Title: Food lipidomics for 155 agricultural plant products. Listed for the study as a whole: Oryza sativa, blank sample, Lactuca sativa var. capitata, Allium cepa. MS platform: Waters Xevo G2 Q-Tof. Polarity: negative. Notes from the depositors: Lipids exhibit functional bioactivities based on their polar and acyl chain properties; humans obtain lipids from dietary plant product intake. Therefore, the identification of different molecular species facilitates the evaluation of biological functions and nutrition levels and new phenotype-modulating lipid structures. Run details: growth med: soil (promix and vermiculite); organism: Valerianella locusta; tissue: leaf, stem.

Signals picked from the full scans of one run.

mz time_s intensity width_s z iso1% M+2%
722.473 153 2.7e2 1 - - -
691.431 153 5.1e2 3 - - -
320.716 153 3.6e2 3 - - -
755.449 153 3.1e2 2 - - -
662.404 153 4.1e2 2 - - -
144.876 153 2.0e2 2 - - -
760.263 154 3.0e2 2 - - -
159.974 154 3.7e2 2 - - -
746.470 154 3.1e2 2 - - -
845.478 154 2.4e2 3 - - -
672.464 154 3.2e2 3 - - -
867.514 154 3.1e2 3 - - -
646.412 155 5.2e2 1 - - -
162.841 155 2.0e2 5 - - -
197.812 155 5.8e2 3 - - -
872.534 155 8.8e2 5 - - -
841.496 155 2.5e2 3 - - -
664.429 155 1.9e2 2 - - -
697.482 156 2.4e2 2 - - -
669.441 156 7.0e2 2 - - -
828.497 156 2.9e2 1 - - -
850.523 156 1.9e2 2 - - -
144.927 156 1.8e2 3 - - -
199.801 156 4.6e2 3 - - -
160.844 156 3.3e2 4 - - -
174.961 156 2.1e2 2 - - -
694.469 157 3.2e2 4 - - -
116.928 157 3.0e2 2 - - -
197.809 157 8.0e2 6 - - -
882.443 157 3.5e2 3 - - -
635.420 157 6.7e2 3 - - -
734.467 157 1.9e2 1 - - -
859.450 157 3.3e2 2 - - -
786.491 158 7.4e2 3 - - -
997.585 158 2.6e2 1 - - -
200.860 158 2.2e2 2 - - -
695.464 158 6.0e2 3 - - -
923.472 158 2.1e2 2 - - -
109.042 158 8.3e2 10 - - -
195.813 158 5.6e2 7 - - -
485.283 158 3.6e2 2 - - -
634.409 158 2.7e2 2 - - -
800.466 158 2.1e2 2 - - -
485.278 159 3.9e2 3 1 36 -
876.454 159 3.5e2 2 - - -
810.501 159 3.6e2 2 - - -
408.163 159 3.2e2 2 - - -
843.497 159 1.9e2 2 - - -
861.449 159 2.4e2 3 - - -
805.491 160 8.6e2 4 - - -
795.439 160 5.7e2 5 - - -
860.472 160 2.8e2 2 - - -
221.845 160 6.2e2 5 - - -
816.470 160 5.5e2 3 - - -
857.446 160 3.7e2 3 - - -
763.486 160 3.1e2 2 - - -
795.450 160 8.5e2 3 - - -
806.472 160 6.9e2 3 - - -
101.936 160 5.0e2 3 - - -
822.466 160 3.6e2 2 - - -
257.820 160 3.4e2 5 - - -
499.252 160 2.1e2 2 - - -
919.490 160 6.3e2 2 - - -
806.490 160 5.9e2 2 - - -
851.503 160 4.5e2 2 - - -
116.926 160 1.8e2 2 - - -
798.474 161 8.0e2 4 - - -
841.487 161 6.5e2 3 - - -
859.454 161 5.5e2 2 - - -
646.421 161 4.9e2 3 - - -
669.449 161 3.8e2 2 - - -
845.514 161 2.7e2 2 - - -
815.460 161 8.9e2 4 - - -
805.472 161 7.7e2 2 - - -
800.479 161 4.1e2 2 - - -
851.522 161 2.4e2 3 - - -
995.570 161 6.7e2 3 - - -
800.455 161 3.1e2 3 - - -
862.513 161 2.6e2 3 - - -
1007.583 161 2.0e2 2 - - -
137.041 161 1.9e2 2 - - -
996.550 162 4.3e2 3 - - -
106.041 162 3.2e2 4 - - -
874.542 162 2.4e2 1 - - -
1006.545 162 2.4e2 3 - - -
159.982 162 2.3e2 3 - - -
951.564 162 8.3e2 2 - - -
691.428 162 4.6e2 3 - - -
1049.510 162 3.4e2 2 - - -
922.472 162 3.0e2 1 - - -
693.457 162 2.9e2 6 - - -
831.500 162 2.8e2 2 - - -
142.882 162 2.7e2 6 - - -
876.457 162 2.6e2 3 - - -
1030.563 162 3.6e2 4 - - -
950.558 162 5.1e2 3 - - -
1065.526 163 6.8e2 3 1 42 -
137.011 163 4.6e2 2 - - -
937.471 163 3.5e2 2 - - -
199.810 163 2.6e2 1 - - -
